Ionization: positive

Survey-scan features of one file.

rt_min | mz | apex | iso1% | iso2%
0.94 | 130.046 | 3.3e2 | - | -
0.94 | 664.102 | 2.1e2 | 39 | -
0.94 | 794.974 | 1.7e2 | 29 | -
0.95 | 309.088 | 4.1e2 | - | -
0.95 | 310.083 | 2.1e2 | - | -
0.95 | 179.045 | 1.9e2 | - | -
0.96 | 705.070 | 7.8e2 | 30 | -
0.96 | 346.039 | 4.8e2 | 15 | -
0.96 | 104.103 | 2.5e2 | 11 | -
0.96 | 1102.052 | 1.8e2 | 49 | -
0.97 | 435.942 | 8.3e2 | 17 | 29
0.97 | 832.929 | 1.9e2 | 38 | 50
0.97 | 118.083 | 1.8e2 | - | -
0.98 | 277.025 | 2.7e2 | 12 | -
1.33 | 118.083 | 3.6e2 | 9 | -
1.34 | 348.060 | 1.7e2 | - | -
1.34 | 277.025 | 1.7e2 | - | -
1.45 | 162.018 | 1.7e2 | - | -
1.47 | 309.087 | 7.3e2 | - | -
1.47 | 308.510 | 2.0e2 | - | -
1.47 | 251.064 | 1.9e2 | - | -
1.48 | 179.043 | 4.5e2 | 10 | 8
1.48 | 310.081 | 4.2e2 | 18 | -
1.48 | 233.053 | 1.9e2 | - | -
1.49 | 308.067 | 2.3e3 | - | -
1.49 | 974.194 | 8.9e2 | 43 | 29
1.50 | 705.068 | 3.7e2 | 27 | 29
1.51 | 664.100 | 1.8e2 | 35 | 10
1.52 | 482.095 | 2.9e2 | 19 | 9
1.59 | 318.032 | 5.8e2 | 15 | -
1.61 | 677.061 | 2.8e2 | 34 | -
1.61 | 1052.059 | 1.9e2 | 48 | 54
1.62 | 118.026 | 1.3e3 | - | -
1.62 | 280.078 | 1.1e3 | 14 | 8
1.62 | 639.106 | 6.7e2 | 31 | 24
1.62 | 360.033 | 3.7e2 | - | -
1.62 | 719.064 | 1.9e2 | 28 | 28
1.69 | 332.990 | 2.0e2 | - | -
1.84 | 332.123 | 9.7e2 | 18 | -
1.89 | 307.070 | 5.8e2 | 29 | -
